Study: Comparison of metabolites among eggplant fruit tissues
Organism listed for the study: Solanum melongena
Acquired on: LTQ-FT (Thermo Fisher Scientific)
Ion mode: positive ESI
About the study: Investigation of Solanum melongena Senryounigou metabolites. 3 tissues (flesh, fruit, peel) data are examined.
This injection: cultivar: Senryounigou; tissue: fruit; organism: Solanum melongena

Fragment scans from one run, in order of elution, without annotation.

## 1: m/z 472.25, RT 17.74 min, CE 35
strong (>30%): 222.12 310.33
medium (5-30%): 165.09 223.21 234.21 239.25 293.22 454.42 455.31
weak (<5%): 311.39

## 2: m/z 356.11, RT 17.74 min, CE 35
strong (>30%): 163.07
medium (5-30%): 164.06
weak (<5%): 145.03

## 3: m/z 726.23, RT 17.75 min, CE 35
strong (>30%): 355.02 516.04 661.73 707.64 708.73
medium (5-30%): 293.78 416.85 570.75 603.52 710.73

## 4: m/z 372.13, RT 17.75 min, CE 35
strong (>30%): 355.05
weak (<5%): 133.34 209.01 353.20 361.34 362.54

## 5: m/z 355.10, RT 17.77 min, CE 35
strong (>30%): 163.07
weak (<5%): 145.07 164.13

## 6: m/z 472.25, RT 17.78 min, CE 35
strong (>30%): 222.17 310.26
medium (5-30%): 165.20 223.28 234.23 239.28 293.21 454.31 455.34
weak (<5%): 311.38

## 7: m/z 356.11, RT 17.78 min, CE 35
strong (>30%): 163.07
medium (5-30%): 164.11
weak (<5%): 145.15

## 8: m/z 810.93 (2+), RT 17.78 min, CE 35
strong (>30%): 679.86 680.57 736.41 737.10
medium (5-30%): 666.03 722.63 788.58 1164.59 1165.58 1221.65

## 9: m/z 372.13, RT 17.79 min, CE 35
strong (>30%): 354.94
medium (5-30%): 133.14 209.17 362.45
weak (<5%): 177.15 259.26 283.29 329.42 340.14 353.28

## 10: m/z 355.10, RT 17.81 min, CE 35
strong (>30%): 163.08
weak (<5%): 145.14 164.11

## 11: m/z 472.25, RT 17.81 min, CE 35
strong (>30%): 222.13 310.24
medium (5-30%): 165.15 223.19 234.27 239.17 293.23 311.34 454.35 455.36

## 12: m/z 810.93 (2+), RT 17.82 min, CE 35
strong (>30%): 680.13 736.34 737.09 1164.58
medium (5-30%): 666.16 722.67 788.14 1065.50 1165.70 1221.60

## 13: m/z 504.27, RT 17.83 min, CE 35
strong (>30%): 252.17
medium (5-30%): 222.10 253.21 310.32 486.29 487.37 488.39
weak (<5%): 153.11 223.32 250.16

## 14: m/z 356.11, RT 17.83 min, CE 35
strong (>30%): 163.14
medium (5-30%): 164.09
weak (<5%): 145.10

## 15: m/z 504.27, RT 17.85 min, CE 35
strong (>30%): 252.14
medium (5-30%): 153.10 222.20 253.14 266.24 486.33 487.36 488.36
weak (<5%): 236.26 310.32

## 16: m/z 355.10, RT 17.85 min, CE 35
strong (>30%): 163.09
weak (<5%): 145.19

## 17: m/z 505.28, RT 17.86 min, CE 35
strong (>30%): 222.15 252.14
medium (5-30%): 153.13 253.19 486.33 487.30 488.27
weak (<5%): 165.20 223.19 266.36

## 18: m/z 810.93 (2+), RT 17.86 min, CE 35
strong (>30%): 680.07 736.64
medium (5-30%): 666.06 681.07 722.68 737.52 788.19 1164.63 1165.67 1221.60

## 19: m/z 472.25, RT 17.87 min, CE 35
strong (>30%): 222.26 310.35
medium (5-30%): 165.25 223.18 234.21 239.33 293.34 453.28 454.46 455.41

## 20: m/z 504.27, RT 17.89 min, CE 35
strong (>30%): 222.13 252.21
medium (5-30%): 153.04 253.21 266.31 486.35 487.32 488.45
weak (<5%): 165.16 223.23

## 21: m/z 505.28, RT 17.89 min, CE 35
strong (>30%): 222.18 252.18
medium (5-30%): 153.12 223.24 253.29 266.20 486.46 487.36 488.35
weak (<5%): 236.28

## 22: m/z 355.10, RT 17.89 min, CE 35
strong (>30%): 163.10
weak (<5%): 145.15

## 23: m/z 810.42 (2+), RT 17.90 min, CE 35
strong (>30%): 680.12 736.44 737.14
medium (5-30%): 666.18 722.67 787.87 788.65 1164.62 1165.63 1221.69

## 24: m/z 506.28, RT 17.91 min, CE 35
strong (>30%): 222.18 252.23 487.34
medium (5-30%): 153.14 223.23 253.20 266.28 486.40 488.30
weak (<5%): 165.08

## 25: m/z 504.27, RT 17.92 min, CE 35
strong (>30%): 222.12 252.20
medium (5-30%): 165.06 223.27 253.29 266.16 486.36 487.34 488.29
weak (<5%): 153.11

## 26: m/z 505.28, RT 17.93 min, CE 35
strong (>30%): 222.14 252.20 487.31
medium (5-30%): 153.18 165.11 223.15 253.19 266.25 486.34 488.32

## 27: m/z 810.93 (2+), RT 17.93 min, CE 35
strong (>30%): 680.08 736.61
medium (5-30%): 665.95 681.02 722.65 737.54 788.28 1065.57 1164.52 1165.49

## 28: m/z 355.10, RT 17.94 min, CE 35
strong (>30%): 163.04
weak (<5%): 145.06 164.06

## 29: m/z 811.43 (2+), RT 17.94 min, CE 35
strong (>30%): 680.06 736.36 737.11 788.19 1164.56
medium (5-30%): 666.12 680.98 722.67 1065.55 1165.59

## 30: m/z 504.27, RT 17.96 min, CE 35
strong (>30%): 222.16 252.18 487.28
medium (5-30%): 153.09 165.20 223.17 253.18 266.20 486.28 488.38

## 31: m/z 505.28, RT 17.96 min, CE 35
strong (>30%): 222.15 252.17 487.33
medium (5-30%): 153.11 223.21 253.12 266.18 293.36 486.40 488.29

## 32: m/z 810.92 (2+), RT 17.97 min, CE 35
strong (>30%): 679.86 680.62 736.65
medium (5-30%): 666.13 722.68 737.54 788.20 1065.56 1164.62 1165.63

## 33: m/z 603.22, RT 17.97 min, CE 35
strong (>30%): 297.13 411.20 585.30 586.37
medium (5-30%): 249.21 250.29 251.16 298.21 323.22 412.30

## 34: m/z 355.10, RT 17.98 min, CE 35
strong (>30%): 163.04
weak (<5%): 145.04 164.12

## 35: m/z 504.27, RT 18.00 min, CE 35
strong (>30%): 222.21 252.22 487.34
medium (5-30%): 165.08 223.17 253.28 266.21 310.32 486.33 488.39

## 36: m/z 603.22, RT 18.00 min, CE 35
strong (>30%): 297.16 411.23 585.26
medium (5-30%): 249.18 250.17 251.22 298.15 323.18 412.22 586.27

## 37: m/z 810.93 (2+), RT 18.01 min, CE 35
strong (>30%): 680.12 736.47 737.12 1164.60
medium (5-30%): 665.84 666.61 680.98 722.67 788.07 1165.61

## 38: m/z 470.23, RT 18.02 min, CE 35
strong (>30%): 371.13 452.28 453.27
medium (5-30%): 354.19 372.29 381.22 382.22 399.19 451.39 454.31

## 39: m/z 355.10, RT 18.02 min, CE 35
strong (>30%): 163.11
weak (<5%): 145.05 164.16

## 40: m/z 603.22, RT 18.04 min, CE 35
strong (>30%): 297.12 411.22 585.24
medium (5-30%): 249.20 250.16 251.19 298.16 412.28 586.33
weak (<5%): 393.36

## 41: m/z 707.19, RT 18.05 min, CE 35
strong (>30%): 323.14
medium (5-30%): 497.03 514.84
weak (<5%): 277.19 295.18 324.13

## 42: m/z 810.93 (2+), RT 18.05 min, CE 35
strong (>30%): 680.11 736.67
medium (5-30%): 666.20 680.90 723.22 737.55 787.94 788.67 1065.54 1164.55

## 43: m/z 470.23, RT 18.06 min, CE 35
strong (>30%): 371.17 452.31 453.26
medium (5-30%): 354.23 381.23 382.27 399.38 412.37 451.41 454.36

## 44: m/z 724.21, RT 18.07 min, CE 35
strong (>30%): 323.22 514.86 706.93
medium (5-30%): 497.18 514.18 533.04 706.32
weak (<5%): 628.45 633.46 708.39

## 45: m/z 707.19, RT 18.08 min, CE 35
strong (>30%): 323.09
medium (5-30%): 497.19 514.88
weak (<5%): 277.22 295.16 514.13

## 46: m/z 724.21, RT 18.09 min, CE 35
strong (>30%): 323.24 514.96 706.73
medium (5-30%): 497.15 514.17
weak (<5%): 533.04

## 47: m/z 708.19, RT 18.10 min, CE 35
strong (>30%): 323.11
medium (5-30%): 324.14 497.12 514.95
weak (<5%): 498.20 514.26 516.02

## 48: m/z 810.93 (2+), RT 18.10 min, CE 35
strong (>30%): 680.65 736.62
medium (5-30%): 665.94 666.58 679.91 737.64 788.23 1164.61 1165.63 1221.63

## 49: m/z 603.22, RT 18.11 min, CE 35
strong (>30%): 297.26 411.23 585.32
medium (5-30%): 249.22 250.31 251.28 298.23 394.36 412.28 586.39

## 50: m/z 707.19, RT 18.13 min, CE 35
strong (>30%): 323.11
medium (5-30%): 497.11 514.79
weak (<5%): 295.18

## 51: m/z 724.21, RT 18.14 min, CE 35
strong (>30%): 323.18 514.77 706.79
medium (5-30%): 514.12 706.10
weak (<5%): 497.04 532.87 642.70 708.39

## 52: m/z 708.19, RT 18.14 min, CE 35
strong (>30%): 323.14
medium (5-30%): 324.27 497.12 514.95
weak (<5%): 295.18 498.20 514.30 515.92

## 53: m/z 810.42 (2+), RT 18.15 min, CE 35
strong (>30%): 679.81 736.63
medium (5-30%): 666.15 680.57 723.13 737.63 787.83 788.61 1164.61 1165.57

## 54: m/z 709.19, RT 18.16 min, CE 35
strong (>30%): 323.14 324.14 514.82
medium (5-30%): 325.23 497.07 498.10 515.82 627.65 628.64
weak (<5%): 400.94

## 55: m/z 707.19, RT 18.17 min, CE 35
strong (>30%): 323.15
medium (5-30%): 497.08 514.84
weak (<5%): 277.24 295.21 305.27

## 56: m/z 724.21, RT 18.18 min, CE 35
strong (>30%): 514.81 706.89
medium (5-30%): 323.21 497.06 514.20 706.24
weak (<5%): 532.79

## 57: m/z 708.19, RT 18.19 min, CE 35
strong (>30%): 323.17 514.82
medium (5-30%): 324.27 497.09 515.94
weak (<5%): 277.11 295.25 498.15

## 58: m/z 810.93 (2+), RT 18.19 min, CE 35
strong (>30%): 680.07 736.60
medium (5-30%): 666.29 681.13 722.63 737.60 788.07 1164.56 1165.64 1221.68

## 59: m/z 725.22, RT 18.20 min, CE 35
strong (>30%): 514.90 706.75
medium (5-30%): 323.21 514.26 515.99 706.08 707.88
weak (<5%): 324.25 497.09 689.09

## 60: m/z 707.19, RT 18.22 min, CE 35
strong (>30%): 323.11
medium (5-30%): 497.14 514.89
weak (<5%): 277.21 295.17 305.17 514.23

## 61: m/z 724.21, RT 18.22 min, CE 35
strong (>30%): 514.97
medium (5-30%): 323.16 497.16 514.30 706.73
weak (<5%): 705.91

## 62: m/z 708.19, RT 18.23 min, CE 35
strong (>30%): 323.11 514.93
medium (5-30%): 324.23 497.10 516.04
weak (<5%): 295.02 498.14 514.24

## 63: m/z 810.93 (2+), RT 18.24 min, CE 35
strong (>30%): 679.84 736.67
medium (5-30%): 666.11 680.58 722.66 737.46 788.19 1164.61 1165.63 1221.59

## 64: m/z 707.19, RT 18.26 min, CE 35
strong (>30%): 323.09
medium (5-30%): 497.15 514.88
weak (<5%): 277.18 295.11 514.25

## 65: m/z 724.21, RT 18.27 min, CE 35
strong (>30%): 323.16 514.89 706.88
medium (5-30%): 497.14 514.28 706.01
weak (<5%): 642.37

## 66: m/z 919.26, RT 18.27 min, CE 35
strong (>30%): 303.10 757.09
medium (5-30%): 304.16 465.06 758.23
weak (<5%): 466.17

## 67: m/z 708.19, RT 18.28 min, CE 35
strong (>30%): 323.12 514.94
medium (5-30%): 324.16 497.14 516.11
weak (<5%): 498.24 514.33

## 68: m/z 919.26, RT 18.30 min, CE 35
strong (>30%): 303.16 757.15
medium (5-30%): 304.28 465.10 758.23
weak (<5%): 466.19

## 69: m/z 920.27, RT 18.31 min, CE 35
strong (>30%): 303.19 757.11
medium (5-30%): 304.15 465.09 466.23 758.19 759.24

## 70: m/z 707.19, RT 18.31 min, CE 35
strong (>30%): 323.13
medium (5-30%): 497.02 514.81
weak (<5%): 277.20 295.13 689.32

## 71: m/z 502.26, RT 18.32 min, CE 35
strong (>30%): 310.31
medium (5-30%): 250.14 293.21 311.28 485.32
weak (<5%): 193.17 236.22 251.23 294.29 484.31

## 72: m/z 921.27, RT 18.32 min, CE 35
strong (>30%): 303.11 757.17 758.16
medium (5-30%): 304.17 465.08 466.19 759.15
weak (<5%): 305.19

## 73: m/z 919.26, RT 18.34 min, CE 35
strong (>30%): 303.11 757.14
medium (5-30%): 304.13 465.11 758.18
weak (<5%): 466.05

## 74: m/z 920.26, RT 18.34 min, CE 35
strong (>30%): 303.17 757.10 758.13
medium (5-30%): 304.17 465.14 759.12
weak (<5%): 305.13 466.16

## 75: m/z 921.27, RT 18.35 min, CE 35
strong (>30%): 303.19 757.16 758.19
medium (5-30%): 304.20 465.20 466.19 759.16
weak (<5%): 305.16

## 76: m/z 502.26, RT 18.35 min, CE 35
strong (>30%): 310.31
medium (5-30%): 222.25 250.20 293.30 311.36
weak (<5%): 193.18 236.19 251.21 484.34 485.40

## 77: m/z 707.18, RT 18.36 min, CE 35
strong (>30%): 323.22 514.89
medium (5-30%): 497.16
weak (<5%): 277.12 295.22 664.75 689.33 690.28

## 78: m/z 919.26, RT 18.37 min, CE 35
strong (>30%): 303.12 757.15
medium (5-30%): 304.22 465.14 758.23
weak (<5%): 466.04

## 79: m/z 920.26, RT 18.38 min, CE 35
strong (>30%): 303.14 757.18
medium (5-30%): 304.23 465.13 758.17 759.19
weak (<5%): 466.09

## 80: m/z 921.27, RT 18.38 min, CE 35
strong (>30%): 303.16 757.14 758.13
medium (5-30%): 304.25 465.13 759.08
weak (<5%): 305.23 466.15

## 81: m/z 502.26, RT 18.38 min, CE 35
strong (>30%): 310.31
medium (5-30%): 222.17 239.18 250.22 252.33 293.29 311.25 485.37
weak (<5%): 294.38 340.40

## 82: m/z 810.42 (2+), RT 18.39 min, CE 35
strong (>30%): 679.91 680.58 736.70
medium (5-30%): 666.14 722.62 737.56 788.17 1164.57 1165.67 1221.62

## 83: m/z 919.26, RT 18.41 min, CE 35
strong (>30%): 303.14 757.12
medium (5-30%): 304.17 465.09 758.16
weak (<5%): 466.19

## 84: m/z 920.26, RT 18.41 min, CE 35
strong (>30%): 303.15 757.17 758.19
medium (5-30%): 304.14 465.12 759.25
weak (<5%): 305.10 466.11

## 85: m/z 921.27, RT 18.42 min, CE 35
strong (>30%): 303.14 465.07 757.14 758.17
medium (5-30%): 304.19 466.13 759.18
weak (<5%): 305.32

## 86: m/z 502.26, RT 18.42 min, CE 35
strong (>30%): 222.12 252.23 293.23 310.27
medium (5-30%): 239.17 250.17 253.27 311.34 340.21 485.31

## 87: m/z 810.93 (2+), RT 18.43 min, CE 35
strong (>30%): 736.71
medium (5-30%): 666.09 679.81 680.58 722.59 788.05 1065.59 1164.57 1165.61 1221.64

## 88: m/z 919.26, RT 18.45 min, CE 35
strong (>30%): 303.08 757.06
medium (5-30%): 304.12 465.05 758.22
weak (<5%): 466.19

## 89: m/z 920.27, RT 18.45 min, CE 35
strong (>30%): 303.09 757.13 758.18
medium (5-30%): 304.19 465.07 466.11 759.25
weak (<5%): 305.16

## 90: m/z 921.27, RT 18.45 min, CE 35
strong (>30%): 303.09 757.12 758.19
medium (5-30%): 304.15 465.13 759.25
weak (<5%): 466.23

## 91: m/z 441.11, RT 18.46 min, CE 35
strong (>30%): 423.15

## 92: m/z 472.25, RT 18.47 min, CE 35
strong (>30%): 454.39 455.31
medium (5-30%): 236.22 383.27 397.29 401.25 456.32
weak (<5%): 373.26 384.33 398.30

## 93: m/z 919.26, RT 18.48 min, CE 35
strong (>30%): 303.07 757.07
medium (5-30%): 304.14 465.13 758.17
weak (<5%): 466.22

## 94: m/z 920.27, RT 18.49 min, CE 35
strong (>30%): 303.17 757.09 758.16
medium (5-30%): 304.19 465.12 466.24 759.25

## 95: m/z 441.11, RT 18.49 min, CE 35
strong (>30%): 423.12

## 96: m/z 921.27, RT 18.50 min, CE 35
strong (>30%): 303.12 757.18 758.15
medium (5-30%): 304.24 465.07 466.13 759.17
weak (<5%): 305.33

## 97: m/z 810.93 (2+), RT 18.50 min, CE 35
strong (>30%): 680.08 736.65
medium (5-30%): 666.14 680.98 722.74 737.60 787.98 1164.56 1165.66 1221.64

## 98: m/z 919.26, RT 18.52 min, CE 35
strong (>30%): 303.05 757.20
medium (5-30%): 304.13 465.12 756.57 758.26
weak (<5%): 464.45 466.22

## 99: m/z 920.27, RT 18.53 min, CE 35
strong (>30%): 303.13 757.07 758.15
medium (5-30%): 304.15 465.09 466.18
weak (<5%): 302.12 305.22 759.18

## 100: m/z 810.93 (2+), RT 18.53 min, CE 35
strong (>30%): 679.88 680.58 736.41 737.08
medium (5-30%): 666.12 722.45 787.87 788.58 1164.69 1165.59
